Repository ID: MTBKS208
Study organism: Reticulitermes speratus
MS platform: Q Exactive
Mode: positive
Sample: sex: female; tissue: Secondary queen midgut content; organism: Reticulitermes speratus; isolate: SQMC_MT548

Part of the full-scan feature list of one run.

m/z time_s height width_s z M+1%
304.2664 155 1.7e5 33 - -
304.2482 157 2.8e7 61 1 18
287.2216 157 7.9e6 58 1 17
538.1630 157 2.1e5 51 1 29
360.9906 157 2.0e5 14 - -
224.1282 157 1.6e5 422 1 18
537.1663 159 3.3e5 46 - -
309.2034 162 1.9e5 49 1 17
234.1336 162 1.6e5 193 - -
253.1798 162 1.5e5 53 1 20
320.2430 164 2.9e5 94 - -
393.2859 168 3.2e6 10 1 25
376.2592 168 1.1e6 10 1 22
436.3170 168 1.5e5 8 - -
328.9150 175 2.7e5 8 - -
360.9905 175 2.0e5 12 1 15
332.9592 175 1.6e5 10 - -
304.2134 188 2.5e5 481 - -
328.9150 192 2.2e5 8 1 9
289.9899 192 1.5e5 12 - -
328.9151 210 1.6e5 11 - -
274.2740 216 1.7e5 12 1 21
225.0911 222 2.9e5 11 1 16
328.9151 245 1.3e5 9 - -
328.9151 277 1.4e5 7 - -
328.9150 295 1.7e5 7 1 18
304.2989 317 1.6e5 10 - -
328.9151 328 1.4e5 9 - -
278.2479 342 1.3e5 12 1 19
274.2740 418 1.8e5 9 1 11
234.9565 426 1.4e5 530 - -
296.2583 434 1.4e5 9 1 17
279.1591 436 2.2e6 10 1 18
301.1411 436 2.4e5 10 1 13
279.1590 453 1.4e6 12 1 17
301.1411 453 1.5e5 8 1 19
410.3265 455 1.4e5 9 1 23
280.2634 463 2.7e5 12 1 20
296.2584 474 2.1e5 24 - -
708.4897 510 1.3e5 11 1 42
664.4636 514 1.4e5 10 1 50
620.4372 518 2.2e5 9 1 29
576.4109 523 1.9e5 9 1 44
532.3848 527 1.9e5 11 1 34
488.3585 532 1.9e5 10 1 29
444.3320 536 2.0e5 7 1 23
308.2793 537 1.6e6 11 1 20
247.2268 537 1.4e6 9 1 15
291.2529 537 1.2e6 9 1 17
264.2533 537 7.2e5 10 1 19
280.2634 616 3.0e5 9 1 21
298.2740 616 2.9e5 11 1 20
426.3578 622 1.4e5 9 1 26
237.0913 638 1.7e5 1353 - -
372.3472 655 3.0e5 10 1 21
634.4530 658 1.4e5 15 1 42
590.4266 662 1.7e5 17 1 35
546.4003 672 1.6e5 17 1 35
502.3741 679 1.4e5 19 1 38
278.2478 723 1.8e5 11 1 25
506.2880 735 3.4e5 10 1 27
426.3578 768 2.1e5 13 1 28
336.3261 782 1.9e5 10 1 21
336.3260 810 1.8e5 10 1 28
522.3558 818 9.8e5 12 1 31
496.3399 818 1.5e5 14 1 27
408.2931 822 1.5e5 8 1 23
275.2580 827 1.8e5 12 1 15
292.2845 827 1.7e5 10 1 21
336.3260 847 6.3e5 11 1 25
480.3087 847 5.6e5 12 1 23
306.3000 849 2.2e5 38 1 18
289.2736 851 1.4e5 26 - -
352.3209 857 1.8e5 9 - -
522.3558 872 9.2e5 15 1 29
352.3210 875 4.2e5 13 1 27
280.2635 888 3.2e6 11 1 20
263.2369 888 2.8e5 11 1 15
480.3087 900 5.5e5 13 1 27
352.3209 900 1.3e5 11 1 32
508.3038 910 4.0e5 12 1 31
280.2634 934 1.8e5 11 1 18
654.3325 993 1.3e6 10 1 34
637.3052 993 2.1e5 10 1 35
256.2634 1014 5.3e5 10 1 17
460.3998 1040 2.4e5 10 1 30
354.3366 1041 1.6e5 11 1 20
554.1763 1056 1.6e5 13 1 48
354.3366 1061 8.7e5 12 1 24
336.3261 1061 3.6e5 12 1 24
376.3185 1061 1.5e5 12 1 28
676.4553 1063 2.7e5 53 - -
282.2791 1076 1.6e7 8 1 19
563.5513 1076 1.7e6 7 1 37
299.3057 1076 2.8e5 10 1 24
265.2525 1076 2.3e5 8 1 19
366.2315 1076 1.3e5 10 - -
524.3714 1086 2.3e5 15 1 31
634.4083 1094 1.3e5 47 1 36
360.9903 1136 1.9e5 7 - -
394.2166 1145 1.5e5 10 1 28
308.2945 1146 1.5e5 12 1 21
360.9903 1153 1.7e5 9 - -
228.1959 1179 3.6e5 12 1 14
424.2823 1179 2.3e5 10 1 26
408.3086 1179 1.6e5 10 1 23
384.3472 1204 3.4e5 62 - -
338.3417 1211 2.1e5 58 - -
334.3104 1240 2.3e5 10 1 30
228.1958 1247 3.3e5 11 1 14
424.2824 1247 1.6e5 13 1 35
244.1907 1247 1.3e5 13 - -
628.1951 1277 2.0e5 13 1 49
573.9005 1285 4.7e5 7 - -
471.3007 1285 1.3e5 12 1 26
284.2947 1294 7.4e5 12 1 20
310.3103 1327 2.0e6 11 1 23
456.2898 1329 2.0e5 12 1 30
902.3961 1341 6.3e6 10 1 58
885.3676 1341 2.0e6 10 1 58
923.3250 1341 1.4e6 10 1 59
907.3507 1341 1.2e6 10 1 57
930.4272 1343 2.9e5 9 1 71
391.2843 1368 5.5e6 49 1 26
429.2402 1368 9.7e5 34 1 28
413.2662 1368 8.0e5 34 1 28
436.3422 1371 2.1e5 33 1 39
336.3260 1389 1.9e6 11 1 22
371.3156 1395 2.7e5 23 1 24
388.3422 1397 1.4e5 21 1 24
478.1781 1403 1.8e5 10 1 48
336.3261 1431 1.3e5 16 1 28
702.2141 1468 2.0e5 11 1 60
491.4574 1475 1.5e5 10 1 34
638.3375 1505 2.6e5 13 1 43
509.3242 1538 4.8e5 17 1 29
312.3260 1538 2.2e5 10 1 17
419.3156 1540 2.2e6 66 - -
488.3948 1540 1.9e6 21 1 31
493.3502 1540 2.5e5 23 1 33
327.2528 1540 1.5e5 19 1 24
518.3631 1542 1.6e5 12 1 31
499.3319 1542 1.5e5 12 1 28
573.9006 1548 4.5e5 8 - -
379.0135 1548 4.2e5 8 - -
338.3206 1554 4.1e5 12 - -
338.3247 1554 3.8e5 8 - -
422.2943 1554 3.3e5 10 1 24
497.3161 1554 3.2e5 10 1 29
376.2976 1554 2.9e5 14 1 30
338.3143 1554 1.9e5 12 - -
482.3519 1554 1.8e5 12 - -
451.4259 1554 1.4e5 10 - -
463.3211 1554 1.4e5 10 - -
511.3686 1554 1.3e5 10 - -
338.3418 1556 7.1e7 10 1 24
675.6768 1556 1.1e7 10 1 49
355.3682 1556 2.2e6 10 1 21
321.3152 1556 7.5e5 10 1 32
489.3145 1556 4.5e5 30 1 15
360.3235 1556 4.4e5 12 1 17
420.3190 1570 6.5e5 65 - -
457.2716 1570 6.2e5 26 1 28
441.2976 1572 4.0e5 63 - -
492.4413 1577 2.6e5 11 1 35
338.3417 1596 6.7e5 12 1 21
552.1973 1608 1.6e5 10 1 39
776.2331 1631 1.7e5 10 - -
777.2341 1631 1.4e5 10 1 71
433.3313 1639 2.2e5 76 1 36
822.4827 1676 1.5e5 8 1 49
801.5534 1678 2.9e5 11 1 56
444.4049 1742 7.2e6 14 1 28
427.3782 1742 4.7e6 14 1 28
449.3601 1742 1.4e6 14 1 28
472.4361 1742 3.1e5 12 1 40
465.3341 1744 1.6e6 16 1 31
462.1468 1752 6.8e6 15 1 44
445.1201 1752 1.2e6 13 1 38
466.1403 1752 1.4e5 11 1 37
447.3469 1754 1.8e5 14 1 24
340.3573 1756 2.9e5 12 1 29
366.3730 1760 1.7e6 9 1 25
675.5439 1765 4.6e5 13 1 42
876.5607 1773 2.2e5 11 1 50
886.4010 1775 3.2e6 11 1 58
869.3732 1775 1.6e6 11 1 56
907.3300 1775 1.6e6 11 1 62
891.3559 1775 9.1e5 11 1 57
914.4320 1775 1.8e5 11 1 52
416.3887 1793 2.0e5 11 1 44
617.5021 1797 2.3e5 13 1 44
573.9004 1809 2.2e5 7 - -
677.5597 1821 1.6e5 13 1 37
730.5387 1837 5.6e5 18 1 42
385.3464 1844 2.1e5 12 1 41
852.5607 1853 3.9e5 12 1 49
857.5160 1855 1.3e5 10 1 50
902.5768 1864 5.4e5 13 1 53
907.5317 1866 1.4e5 14 1 54
701.5598 1871 8.6e5 15 1 40
688.4917 1871 1.7e5 11 1 40
878.5766 1876 1.9e6 12 1 49
883.5316 1876 5.3e5 12 1 58
899.5045 1876 3.8e5 12 1 57
861.5496 1876 1.6e5 12 1 84
756.5545 1878 7.0e5 19 1 42
834.5863 1879 2.5e5 19 1 51
677.5232 1884 2.1e5 11 1 50
744.5544 1888 2.7e5 18 1 41
661.5285 1895 5.5e5 22 1 43
806.5703 1895 2.0e5 28 1 53
683.5102 1895 1.4e5 18 1 38
643.5177 1904 2.8e5 18 1 47
782.5702 1906 2.0e6 16 1 49
804.5520 1906 1.3e5 11 1 36
808.5858 1908 2.3e5 12 1 46
792.5396 1911 1.7e5 18 1 59
1210.8146 1911 1.6e5 8 1 62
703.5754 1918 2.4e6 26 1 42
834.5860 1918 3.0e5 20 1 41
706.5387 1925 3.3e5 16 1 48
866.5763 1925 1.5e5 12 1 40
503.1073 1927 1.8e5 11 1 31
536.1661 1929 4.1e7 12 1 52
519.1390 1929 2.9e5 10 1 41
725.5576 1929 2.5e5 26 1 47
705.5815 1929 2.4e5 26 - -
281.0481 1929 1.7e5 10 - -
379.0136 1935 4.3e5 21 - -
573.9001 1935 2.0e5 8 - -
740.5232 1939 7.7e5 12 1 51
762.5047 1939 1.6e5 12 1 46
661.5285 1942 2.3e5 14 1 37
715.5758 1944 1.3e5 17 1 40
732.5545 1946 2.7e6 23 1 45
675.5440 1946 2.4e5 19 1 42
754.5362 1946 1.5e5 26 1 43
510.4884 1948 2.3e5 10 1 32
645.5335 1950 1.3e6 25 1 41
667.5154 1950 3.1e5 25 1 45
792.5393 1950 1.9e5 18 1 60
683.4886 1950 1.7e5 25 1 43
690.5072 1956 3.6e5 11 1 42
700.5729 1965 1.4e5 15 1 51
880.5922 1969 1.2e6 11 1 51
885.5473 1969 4.4e5 11 1 48
717.5911 1969 4.2e5 28 1 51
901.5203 1969 3.4e5 11 1 53
413.3778 1969 2.7e5 11 1 27
603.5350 1969 1.3e5 11 1 36
720.5544 1971 2.6e5 19 1 49
863.5656 1971 1.3e5 11 1 42
705.5910 1976 2.2e5 22 1 44
690.5075 1978 1.0e6 11 1 45
712.4892 1978 2.2e5 11 1 34
904.5922 1984 7.0e5 13 1 51
780.5519 1984 4.1e5 19 1 48
796.5262 1984 2.8e5 17 1 40
909.5474 1984 2.0e5 13 1 61
925.5204 1984 1.7e5 13 1 50
758.5702 1986 7.8e6 19 1 46
668.6193 1986 1.5e5 15 1 50
702.5885 1988 3.7e5 11 1 46
724.5706 1988 2.4e5 13 1 39
740.5476 1988 2.0e5 13 1 43
880.5922 1992 1.9e6 13 1 50
746.5703 1992 1.2e6 22 1 48
885.5473 1992 5.9e5 11 1 43
901.5201 1992 4.4e5 13 1 41
863.5655 1992 1.7e5 13 1 57
603.5353 1992 1.5e5 11 1 46
808.5854 1995 1.1e6 19 1 51
554.5147 2001 3.6e5 11 1 24
576.4968 2001 1.4e5 11 1 34
592.4705 2003 1.7e5 11 1 32
810.5274 2003 1.6e5 42 - -
784.5861 2006 3.7e7 13 1 49
806.5676 2006 2.0e6 13 1 51
822.5419 2006 1.8e6 11 1 48
788.5445 2006 6.4e5 53 1 50
884.5122 2006 2.0e5 9 1 46
874.5556 2006 2.0e5 15 1 53
547.3992 2006 1.7e5 11 1 31
943.5600 2006 1.6e5 11 1 46
904.5430 2006 1.5e5 11 1 34
810.6006 2008 4.8e5 13 1 48
784.5110 2008 2.4e5 13 - -
659.5493 2008 2.4e5 40 - -
868.5379 2008 2.1e5 13 1 40
890.5296 2008 1.6e5 13 1 66
411.7696 2008 1.5e5 13 2 53
705.5543 2016 1.9e5 17 1 42
716.5231 2018 1.1e6 16 1 41
738.5049 2018 2.2e5 16 1 58
754.4788 2018 1.5e5 14 1 32
554.5146 2022 5.2e5 10 1 47
592.4704 2022 2.5e5 10 1 32
704.5231 2022 2.5e5 15 1 39
576.4965 2022 2.4e5 10 1 30
536.5040 2022 1.8e5 13 1 32
729.5913 2024 1.1e6 25 1 43
751.5729 2024 1.6e5 15 1 40
766.5389 2026 6.4e5 10 1 52
484.4516 2028 2.3e5 13 1 37
772.5858 2035 1.0e6 26 1 56
705.5544 2037 2.4e5 11 1 39
864.4471 2037 1.6e5 13 1 54
742.5391 2039 1.6e7 13 1 45
764.5207 2039 3.0e6 13 1 49
780.4946 2039 2.1e6 13 1 45
802.4769 2039 5.0e5 13 1 47
786.5024 2039 4.2e5 13 1 46
826.4930 2039 2.6e5 13 1 48
818.4507 2039 1.9e5 13 1 48
842.4638 2039 1.6e5 13 1 32
848.4731 2039 1.6e5 13 1 40
601.5198 2039 1.4e5 11 1 41
518.4936 2042 4.4e5 13 1 41
768.5543 2042 1.7e5 13 1 60
574.4600 2042 1.7e5 13 1 37
734.5703 2044 4.9e5 15 1 48
558.4862 2044 1.4e5 11 1 47
689.5598 2046 5.8e5 18 1 38
1194.8202 2048 5.6e5 10 1 75
1215.7500 2048 1.6e5 10 1 58
671.5492 2056 2.9e5 27 1 46
810.6015 2060 2.8e5 15 1 54
610.1846 2062 7.9e6 11 1 58
866.6128 2062 9.9e5 11 1 50
849.5861 2062 7.0e5 11 1 53
871.5678 2062 5.2e5 11 1 41
887.5407 2062 3.6e5 11 1 53
589.5558 2062 1.3e5 11 1 55
734.5702 2065 8.1e5 14 1 54
538.5198 2066 5.1e5 12 1 37
730.5389 2066 3.1e5 17 1 48
576.4756 2066 2.2e5 10 1 30
560.5018 2066 1.8e5 12 - -
484.4516 2070 5.6e5 10 1 32
568.5301 2070 2.1e5 17 1 36
505.3810 2070 1.4e5 10 1 44
744.5983 2070 1.4e5 14 1 47
731.6068 2076 1.1e6 28 1 49
882.6079 2081 4.3e5 13 1 47
844.5376 2081 1.9e5 17 1 40
866.5342 2081 1.8e5 32 - -
860.5107 2081 1.4e5 13 1 35
760.5860 2083 3.1e7 14 1 47
782.5677 2083 1.8e6 14 1 42
798.5417 2083 1.5e6 13 1 47
850.5557 2083 1.8e5 17 1 53
919.5600 2083 1.8e5 13 1 28
538.5198 2087 1.3e6 21 1 34
576.4757 2087 4.6e5 23 1 39
560.5015 2087 4.4e5 21 1 39
520.5088 2087 2.4e5 23 1 43
730.5387 2087 1.9e5 14 - -
743.6080 2089 1.5e5 25 1 51
550.2181 2089 1.4e5 8 1 54
718.5386 2093 8.7e5 13 1 46
740.5212 2093 1.9e5 13 1 47
703.5756 2093 1.5e5 19 1 33
756.4948 2093 1.4e5 8 - -
489.8164 2095 2.0e5 34 - -
886.5289 2098 5.3e5 11 1 45
814.5630 2098 2.2e5 9 - -
692.5237 2098 2.2e5 11 - -
695.5457 2098 1.9e5 30 1 45
568.5303 2098 1.6e5 15 - -
785.5934 2098 1.6e5 15 - -
795.5736 2098 1.3e5 15 - -
786.6020 2100 1.3e8 11 1 49
824.5573 2100 8.0e6 11 1 49
808.5831 2100 6.9e6 11 1 51
797.5914 2100 8.8e5 11 2 94
816.5716 2100 6.4e5 9 2 90
876.5717 2100 6.1e5 13 1 41
467.3013 2100 6.0e5 66 - -
892.5463 2100 5.4e5 15 1 67
809.0839 2100 5.3e5 11 - -
870.5551 2100 5.2e5 15 1 57
945.5766 2100 3.9e5 15 1 44
805.5769 2100 3.6e5 11 2 122
924.4839 2100 3.3e5 15 1 53
412.7774 2100 2.8e5 17 2 64
906.5580 2100 2.7e5 13 1 36
848.5557 2100 2.2e5 6 - -
445.7900 2100 2.1e5 30 2 40
909.5321 2100 2.1e5 15 - -
885.5279 2100 2.0e5 13 - -
786.3669 2100 1.9e5 9 3 127
938.5420 2100 1.9e5 13 - -
423.2753 2100 1.5e5 15 - -
882.5163 2100 1.4e5 13 - -
954.5164 2100 1.3e5 13 - -
533.3415 2100 1.3e5 9 - -
908.5112 2102 3.5e5 15 - -
839.5694 2102 1.5e5 11 2 84
553.4020 2104 4.6e5 10 1 37
